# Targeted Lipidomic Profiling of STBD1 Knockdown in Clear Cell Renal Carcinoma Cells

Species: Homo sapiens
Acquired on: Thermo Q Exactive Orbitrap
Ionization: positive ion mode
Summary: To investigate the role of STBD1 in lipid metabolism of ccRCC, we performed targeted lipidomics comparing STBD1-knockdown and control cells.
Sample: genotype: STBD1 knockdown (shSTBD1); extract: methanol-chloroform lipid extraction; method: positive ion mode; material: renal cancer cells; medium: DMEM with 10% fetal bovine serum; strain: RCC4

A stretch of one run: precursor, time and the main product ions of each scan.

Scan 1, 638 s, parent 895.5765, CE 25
> 30 %: 810.5976 146.9819 627.5322 751.5242 86.0971 | 5–30 %: 605.5511 837.6144 778.5449 90.0664 654.5457

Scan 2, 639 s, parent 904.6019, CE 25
> 30 %: 836.6141 146.9820 653.5493 777.5389 | 5–30 %: 86.0971 631.5696 784.5777 92.9566 | ≤ 5 %: 777.4071 858.3096

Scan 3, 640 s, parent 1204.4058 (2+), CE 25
> 30 %: 810.5989 146.9820 627.5325 751.5248 811.6020 86.0972 | 5–30 %: 752.5302 628.5374 605.5513 606.5522

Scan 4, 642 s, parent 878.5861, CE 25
> 30 %: 810.5986 146.9819 627.5328 751.5248 | 5–30 %: 86.0971 605.5508 90.0667 | ≤ 5 %: 467.2521 184.0739

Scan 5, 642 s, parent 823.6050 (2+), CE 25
> 30 %: 184.0736 | 5–30 %: 682.5847 146.9819 185.0772 86.0971 836.6147 810.5981 | ≤ 5 %: 627.5323 653.5469 777.5447

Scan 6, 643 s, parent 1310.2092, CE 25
> 30 %: 184.0735 | 5–30 %: 788.6168 | ≤ 5 %: 86.0970

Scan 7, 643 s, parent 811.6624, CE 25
> 30 %: 146.9820 184.0736 628.5362 752.5284 86.0971 | 5–30 %: 606.5543 627.5324 147.9854 | ≤ 5 %: 751.5247 87.1004

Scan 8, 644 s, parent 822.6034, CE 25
> 30 %: 184.0735 | 5–30 %: 681.5820 | ≤ 5 %: 86.0972 95.0860 81.0707 146.9820

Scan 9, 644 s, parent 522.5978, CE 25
> 30 %: 522.5978 | ≤ 5 %: 522.4368 522.7615

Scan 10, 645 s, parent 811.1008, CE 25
> 30 %: 146.9820 86.0972 628.5361 184.0737 | 5–30 %: 627.5325 752.5288 751.5258 606.5536 605.5515 | ≤ 5 %: 467.2539

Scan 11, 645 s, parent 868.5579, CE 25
> 30 %: 810.5988 146.9820 627.5328 751.5244 | 5–30 %: 86.0971 605.5512 868.5557 90.0668 | ≤ 5 %: 207.9978 751.3985

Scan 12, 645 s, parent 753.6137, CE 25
> 30 %: 184.0735 | ≤ 5 %: 86.0972 146.9818 362.2764 753.6078

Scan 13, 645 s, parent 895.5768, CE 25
> 30 %: 810.5987 146.9819 627.5334 751.5254 86.0972 | 5–30 %: 837.6187 605.5483 654.5504 90.0662 778.5417

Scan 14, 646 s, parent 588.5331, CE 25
> 30 %: 588.5334 | ≤ 5 %: 588.7297 588.3414

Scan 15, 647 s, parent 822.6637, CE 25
> 30 %: 184.0735 | 5–30 %: 681.5822 86.0971 | ≤ 5 %: 822.6671 95.0862 146.9820 81.0707

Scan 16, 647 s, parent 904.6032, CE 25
> 30 %: 836.6139 146.9819 653.5478 777.5406 86.0971 | 5–30 %: 631.5662 | ≤ 5 %: 92.9570 696.5033 451.0742 567.9888

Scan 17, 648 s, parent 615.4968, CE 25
> 30 %: 615.4911 | ≤ 5 %: 133.0860 337.2719 97.1018 299.7028 388.8571 90.0385

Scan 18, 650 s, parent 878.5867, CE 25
> 30 %: 810.5986 146.9819 627.5326 751.5248 | 5–30 %: 86.0971 605.5506 90.0667 184.0730 | ≤ 5 %: 467.2535

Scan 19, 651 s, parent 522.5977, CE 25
> 30 %: 522.5980 | ≤ 5 %: 522.4369 522.7614

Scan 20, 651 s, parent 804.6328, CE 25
> 30 %: 804.6327 | ≤ 5 %: 201.1628 413.3054 184.0735 624.5702 201.1430 392.2944

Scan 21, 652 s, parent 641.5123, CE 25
> 30 %: 641.5106 | ≤ 5 %: 359.2589 514.7656 409.7818 260.1231 303.2314 118.9419

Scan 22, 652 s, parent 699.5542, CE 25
> 30 %: 699.5539 | 5–30 %: 77.7285 | ≤ 5 %: 97.4844 77.7236 230.6078 178.2874 82.8103 578.1096 104.9470 137.6061

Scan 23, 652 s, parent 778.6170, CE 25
> 30 %: 778.6172 | ≤ 5 %: 184.0732 387.2883

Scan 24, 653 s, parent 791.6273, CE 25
> 30 %: 184.0735 185.0771 | 5–30 %: 186.0779 167.9798 606.5554 86.0972 | ≤ 5 %: 87.9487 441.2363 507.2641 748.4946

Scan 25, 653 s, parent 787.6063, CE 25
> 30 %: 184.0735 | 5–30 %: 185.0772 | ≤ 5 %: 86.0971

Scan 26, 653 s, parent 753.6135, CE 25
> 30 %: 184.0735 | ≤ 5 %: 86.0973 753.6158

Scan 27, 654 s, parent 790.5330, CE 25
> 30 %: 184.0735 | 5–30 %: 790.5268 185.0771 186.0779 | ≤ 5 %: 86.0971 167.9799 605.5510 506.2622 441.2375

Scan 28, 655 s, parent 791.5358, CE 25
> 30 %: 184.0735 791.5335 185.0772 | 5–30 %: 186.0780 167.9798 606.5549 86.0971 87.9487 | ≤ 5 %: 185.9906 441.2403

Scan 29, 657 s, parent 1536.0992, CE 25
> 30 %: 790.5334 791.5367 | 5–30 %: 184.0739 167.9801 87.8374 87.9488 | ≤ 5 %: 506.2645 441.2373 120.9663 164.0087

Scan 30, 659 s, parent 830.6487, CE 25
> 30 %: 830.6489 | ≤ 5 %: 830.3243 830.9784 830.3877

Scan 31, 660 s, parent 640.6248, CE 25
> 30 %: 640.6258 | 5–30 %: 356.3526 311.2945 384.3837 283.2631 | ≤ 5 %: 578.5868 160.1600 374.3634 356.3069 160.1451

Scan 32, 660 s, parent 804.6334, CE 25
> 30 %: 804.6328 | 5–30 %: 184.0738 | ≤ 5 %: 185.0769 201.1617

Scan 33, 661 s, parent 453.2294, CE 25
> 30 %: 102.1283 | ≤ 5 %: 344.2445 442.6638 270.8788 233.1884 154.8193

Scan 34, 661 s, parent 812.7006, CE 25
> 30 %: 184.0736 146.9819 264.2689 | 5–30 %: 629.5404 753.5322 86.0971 207.9983 628.5331 627.5289 579.3222

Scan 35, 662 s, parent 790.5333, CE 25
> 30 %: 184.0736 790.5310 | 5–30 %: 185.0771 262.2531 264.2688 186.0780 167.9798 605.5508 506.2635 441.2387

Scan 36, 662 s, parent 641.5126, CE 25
> 30 %: 641.5096 | 5–30 %: 357.3557 311.2949 312.2971 356.3517 385.3857 | ≤ 5 %: 283.2639 284.2664 579.5867 385.2692

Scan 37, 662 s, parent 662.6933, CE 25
> 30 %: 662.6910 | 5–30 %: 356.3525 522.5994 495.2661 141.1022 551.3293 607.3896 | ≤ 5 %: 384.3845 439.2039 388.2592

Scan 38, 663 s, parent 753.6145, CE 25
> 30 %: 184.0735 | ≤ 5 %: 753.6110 86.0969

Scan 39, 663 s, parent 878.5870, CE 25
> 30 %: 810.5970 146.9820 751.5265 627.5327 86.0970 | 5–30 %: 184.0735 605.5491 579.3000 579.3833 90.0664

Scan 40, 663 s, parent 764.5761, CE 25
> 30 %: 102.1283 | 5–30 %: 184.0736 262.2530 | ≤ 5 %: 185.0774 264.2691 250.2529 186.0786

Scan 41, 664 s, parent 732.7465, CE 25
> 30 %: 732.7457 184.0735 | 5–30 %: 168.1131 522.5975 123.0924 | ≤ 5 %: 211.1568 714.7191 565.6451 125.0005 271.9068

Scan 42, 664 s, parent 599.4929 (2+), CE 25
> 30 %: 160.0428 519.9740 599.4896 97.4827 520.4734 | 5–30 %: 217.0647 863.8652 1038.9309 864.8783 789.7855

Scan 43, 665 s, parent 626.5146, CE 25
> 30 %: 262.2537 | 5–30 %: 280.2640 493.8952

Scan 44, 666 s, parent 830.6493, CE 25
> 30 %: 830.6491 | ≤ 5 %: 184.0735 123.0927 710.6836 657.1636 292.0534

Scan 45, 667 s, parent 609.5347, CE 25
> 30 %: 609.5339 | ≤ 5 %: 345.3271 367.3109 299.2602 169.9693 485.1288

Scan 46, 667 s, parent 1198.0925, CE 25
> 30 %: 610.5403 | 5–30 %: 994.7236 | ≤ 5 %: 133.0892 611.5492 609.5396

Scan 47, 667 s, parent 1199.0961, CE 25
> 30 %: 611.5447 610.5397 | 5–30 %: 995.7175 834.2287 794.5869 1128.2393 | ≤ 5 %: 340.6647 223.1791 439.4665 99.0857

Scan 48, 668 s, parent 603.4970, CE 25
> 30 %: 603.4947 | 5–30 %: 579.3541 | ≤ 5 %: 97.1012 152.0040

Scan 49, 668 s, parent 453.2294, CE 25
> 30 %: 102.1283 | ≤ 5 %: 442.4866 160.1641 334.1394

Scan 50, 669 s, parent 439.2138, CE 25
> 30 %: 102.1283 88.1127 | 5–30 %: 122.9717 415.3346

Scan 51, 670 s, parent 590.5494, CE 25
> 30 %: 590.5487 | ≤ 5 %: 147.6403

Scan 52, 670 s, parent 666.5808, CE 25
> 30 %: 666.5721 | 5–30 %: 102.1283 311.2939 382.3673 | ≤ 5 %: 269.3325

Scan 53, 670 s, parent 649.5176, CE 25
> 30 %: 649.5173 | ≤ 5 %: 264.2686 265.2717 450.6875 474.8946 198.8969 321.3467

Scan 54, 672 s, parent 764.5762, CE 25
> 30 %: 102.1283 | 5–30 %: 184.0736 | ≤ 5 %: 185.0771 262.2533 186.0786 172.1443

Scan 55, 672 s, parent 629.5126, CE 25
> 30 %: 629.5129 | ≤ 5 %: 230.8256 411.8814 185.0493 172.0365 133.1710 89.9815

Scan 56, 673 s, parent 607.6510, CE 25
> 30 %: 607.6504 | 5–30 %: 522.5977 86.0607 | ≤ 5 %: 151.9097

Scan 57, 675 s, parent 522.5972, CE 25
> 30 %: 522.5977 | ≤ 5 %: 130.6524 97.4799 270.3148

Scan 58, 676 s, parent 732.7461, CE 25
> 30 %: 732.7465 184.0734 | 5–30 %: 168.1132 714.7100 123.0919 522.5991 579.4373 579.3544 | ≤ 5 %: 211.1560 125.0004

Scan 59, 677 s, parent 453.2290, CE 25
> 30 %: 102.1283 | ≤ 5 %: 250.1910 116.9781

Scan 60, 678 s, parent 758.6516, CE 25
> 30 %: 578.5878 184.0736 | 5–30 %: 596.6000 284.2945 266.2845 312.3255 302.3056 578.4956 | ≤ 5 %: 299.0631 359.0280

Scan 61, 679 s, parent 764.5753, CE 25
> 30 %: 102.1283 | 5–30 %: 184.0735 | ≤ 5 %: 185.0771

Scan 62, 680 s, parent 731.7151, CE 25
> 30 %: 713.7028 | 5–30 %: 123.0918 591.6140 184.0738 534.5968 339.2906 660.6727 731.7170 | ≤ 5 %: 340.2912 192.1132

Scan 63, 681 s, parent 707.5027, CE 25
> 30 %: 579.3590 184.0737 | 5–30 %: 269.8772 90.8894 445.2704 161.1552 466.9451

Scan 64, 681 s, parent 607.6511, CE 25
> 30 %: 607.6506 | 5–30 %: 522.5977 86.0607 | ≤ 5 %: 495.2669 551.3290 151.9147 439.2042 575.8341

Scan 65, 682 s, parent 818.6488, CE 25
> 30 %: 818.6485 | 5–30 %: 184.0736 90.9613 | ≤ 5 %: 633.5868 90.9549 638.5930 86.0971 382.3227

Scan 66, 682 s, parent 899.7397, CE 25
> 30 %: 899.7375 740.7021 219.1127 | 5–30 %: 855.7455 591.6214 548.6113 522.5983 722.6925 101.0714 828.1000

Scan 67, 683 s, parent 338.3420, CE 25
> 30 %: 338.3414 88.1128 97.1018 | 5–30 %: 321.3158 83.0862 111.1172 303.3053 149.1329 114.0919 135.1169

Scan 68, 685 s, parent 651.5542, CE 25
> 30 %: 651.5541 | ≤ 5 %: 162.8920 162.8778

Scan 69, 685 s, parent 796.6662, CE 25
> 30 %: 737.5463 146.9795 | 5–30 %: 86.0953 591.5721 264.2688 613.5541 85.1000 184.0736 81.9479 86.1011

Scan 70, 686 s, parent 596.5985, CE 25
> 30 %: 596.5971 312.3261 | 5–30 %: 311.2945 340.3579 283.2634 | ≤ 5 %: 330.3371 149.1526 88.0761 102.0917

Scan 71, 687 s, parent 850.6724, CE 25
> 30 %: 850.6781 184.0735 | 5–30 %: 86.0971 146.9820 | ≤ 5 %: 667.5675 125.0009 709.6153

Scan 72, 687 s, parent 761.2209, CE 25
> 30 %: 184.0735 299.0620 300.0624 301.0598 | 5–30 %: 167.0554 239.0951 360.0295 620.5683 361.0263 91.0580

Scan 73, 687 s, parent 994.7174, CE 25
> 30 %: 994.7172 | ≤ 5 %: 832.6677

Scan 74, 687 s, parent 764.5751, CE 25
> 30 %: 102.1283 | 5–30 %: 184.0738 | ≤ 5 %: 301.0612 361.0261

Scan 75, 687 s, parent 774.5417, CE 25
> 30 %: 184.0735 | 5–30 %: 774.5321 | ≤ 5 %: 86.0971

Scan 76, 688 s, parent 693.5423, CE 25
> 30 %: 693.5493 | ≤ 5 %: 381.2788 313.2734 437.3019 184.0739 415.3207 541.1432 113.1033

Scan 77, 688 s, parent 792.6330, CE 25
> 30 %: 792.6339 | 5–30 %: 264.2687 184.0733 88.0707 | ≤ 5 %: 88.0649 282.2805 697.1077 462.6796 384.1845 86.0970

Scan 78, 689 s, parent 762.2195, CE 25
> 30 %: 184.0735 | 5–30 %: 301.0596 299.0621 300.0630 361.0268 167.0556 360.0311 239.0952 185.0772 91.0581

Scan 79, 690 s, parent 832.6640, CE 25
> 30 %: 832.6648 | 5–30 %: 774.5385 102.1283 | ≤ 5 %: 184.0731 167.9806 103.1316 483.0341 379.4651 86.0597 382.9239

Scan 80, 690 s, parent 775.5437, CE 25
> 30 %: 184.0735 | 5–30 %: 185.0770 775.5356 | ≤ 5 %: 86.0971

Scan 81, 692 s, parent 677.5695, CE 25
> 30 %: 677.5698 | 5–30 %: 75.2857 | ≤ 5 %: 97.4798 75.2810 108.4684 340.5046 109.9645

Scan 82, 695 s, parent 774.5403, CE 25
> 30 %: 184.0735 | ≤ 5 %: 774.5331 86.0971

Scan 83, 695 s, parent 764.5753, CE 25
> 30 %: 102.1283 | 5–30 %: 184.0737 | ≤ 5 %: 579.3617

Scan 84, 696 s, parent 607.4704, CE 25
> 30 %: 495.2661 439.2029 551.3304 | 5–30 %: 383.1386 313.2040 522.5994 86.0609 481.6893 283.0819 197.9146

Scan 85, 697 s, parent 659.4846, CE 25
> 30 %: 591.4968 | 5–30 %: 90.9773 591.4041 133.0858 89.0604 | ≤ 5 %: 287.2260 395.3133

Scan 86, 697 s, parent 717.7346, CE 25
> 30 %: 125.1076 593.6349 | 5–30 %: 717.7362 522.5980 674.6933 | ≤ 5 %: 84.0815 184.0734

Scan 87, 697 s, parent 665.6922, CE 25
> 30 %: 665.6925 144.1022 | 5–30 %: 522.5978 98.0607 | ≤ 5 %: 619.6532 496.2714 553.3364 503.9546 497.2720 522.5203

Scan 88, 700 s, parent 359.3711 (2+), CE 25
> 30 %: 337.8500 338.3517 | ≤ 5 %: 344.8580 359.3710 84.0815 97.4820

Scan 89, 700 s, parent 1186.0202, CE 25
> 30 %: 617.5119 591.4965 | ≤ 5 %: 1163.0769 256.1387 267.7183 175.9433 635.9401 313.2743

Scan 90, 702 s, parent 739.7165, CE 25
> 30 %: 739.7166 615.6169 | 5–30 %: 147.0894 | ≤ 5 %: 167.1163 184.0739 393.9990 102.9403

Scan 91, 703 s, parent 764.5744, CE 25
> 30 %: 102.1283 | 5–30 %: 184.0735 | ≤ 5 %: 185.0772

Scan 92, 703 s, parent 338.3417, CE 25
> 30 %: 84.0815 | 5–30 %: 155.1178 85.1021 83.0862 303.3062 88.1129 111.1173 321.3157 95.0862 81.0708

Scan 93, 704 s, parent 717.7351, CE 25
> 30 %: 593.6348 125.1076 | 5–30 %: 717.7347 522.5979 | ≤ 5 %: 674.6933 84.0815

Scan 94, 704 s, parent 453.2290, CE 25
> 30 %: 102.1283 | ≤ 5 %: 89.9668 138.8968

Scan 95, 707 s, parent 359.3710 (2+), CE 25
> 30 %: 337.8500 | 5–30 %: 338.3517 | ≤ 5 %: 344.8585 359.3716 84.0814 97.4817 125.1079 688.7069

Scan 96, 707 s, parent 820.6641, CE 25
> 30 %: 820.6641 | 5–30 %: 184.0734 | ≤ 5 %: 635.5979 86.0974 123.1525 326.9935 492.6514

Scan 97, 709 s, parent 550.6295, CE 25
> 30 %: 550.6292 | ≤ 5 %: 97.4852 298.3452 420.5138

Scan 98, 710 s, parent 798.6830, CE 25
> 30 %: 184.0737 618.6198 | 5–30 %: 284.2947 146.9817 579.2315 636.6280 739.5475 579.3162 266.2852 508.1747

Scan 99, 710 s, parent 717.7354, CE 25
> 30 %: 593.6349 125.1077 | 5–30 %: 717.7343 522.5974 | ≤ 5 %: 674.6910 84.0815

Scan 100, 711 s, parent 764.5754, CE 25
> 30 %: 102.1283 | ≤ 5 %: 184.0736

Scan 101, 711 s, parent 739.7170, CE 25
> 30 %: 739.7175 615.6160 | 5–30 %: 147.0896 218.1301 | ≤ 5 %: 587.6144 241.1225 184.0736 617.8845 340.4002 114.1288

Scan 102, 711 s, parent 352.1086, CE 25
> 30 %: 102.1283 | 5–30 %: 97.4835

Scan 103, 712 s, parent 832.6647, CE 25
> 30 %: 832.6641 | ≤ 5 %: 184.0734 208.1613

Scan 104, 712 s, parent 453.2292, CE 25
> 30 %: 102.1283 | ≤ 5 %: 136.8232 234.1268 370.2225 111.9327 121.8492

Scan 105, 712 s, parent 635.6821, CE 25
> 30 %: 635.6819 114.0918 | 5–30 %: 522.5978 | ≤ 5 %: 250.2538 444.3506 617.6041 157.8703 210.0298 286.2744 583.6979

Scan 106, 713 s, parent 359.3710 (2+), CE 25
> 30 %: 337.8499 338.3511 | 5–30 %: 359.3703 | ≤ 5 %: 97.4791 97.4859 344.8594 350.8556 98.0970 688.7091 487.3528

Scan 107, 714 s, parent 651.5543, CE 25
> 30 %: 651.5533 | 5–30 %: 633.6379 | ≤ 5 %: 284.2954 285.2993 267.2881 266.2827 314.9735 349.3864 331.8634 237.8605

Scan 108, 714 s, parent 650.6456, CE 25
> 30 %: 632.6339 284.2951 | 5–30 %: 266.2841 265.2717 264.2694 302.3052 614.6172 632.7399 | ≤ 5 %: 109.1015 81.0706

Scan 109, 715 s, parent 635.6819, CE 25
> 30 %: 114.0918 523.6011 | 5–30 %: 115.0952 522.5958 | ≤ 5 %: 353.9211 609.5385 144.1238 492.1670 452.7256 475.1549

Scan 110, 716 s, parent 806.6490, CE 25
> 30 %: 806.6486 | ≤ 5 %: 242.1867 184.0736

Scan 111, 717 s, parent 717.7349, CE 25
> 30 %: 125.1077 593.6350 | 5–30 %: 717.7339 522.5979 674.6923 | ≤ 5 %: 84.0815 196.1450

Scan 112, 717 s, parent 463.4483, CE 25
> 30 %: 463.4487 | ≤ 5 %: 407.3840 115.8649 115.8558

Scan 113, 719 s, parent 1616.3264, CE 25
> 30 %: 833.6675 832.6648 807.6525 806.6484 | 5–30 %: 92.5185 92.6300 89.6279 | ≤ 5 %: 89.7391 89.6222 92.6245

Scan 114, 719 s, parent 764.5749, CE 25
> 30 %: 102.1283 | 5–30 %: 184.0740

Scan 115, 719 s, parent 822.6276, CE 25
> 30 %: 822.6215 | 5–30 %: 164.0084 681.5814 184.0738 120.9667 659.5948 779.5634 | ≤ 5 %: 264.2697 763.5623 185.0767

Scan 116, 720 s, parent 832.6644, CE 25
> 30 %: 832.6640 | ≤ 5 %: 208.1608

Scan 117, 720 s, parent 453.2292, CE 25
> 30 %: 102.1283 | ≤ 5 %: 86.1215 314.9704 353.2133 115.0013 348.0814 102.9232 140.8721

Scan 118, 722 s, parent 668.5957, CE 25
> 30 %: 668.5958 | ≤ 5 %: 167.1453
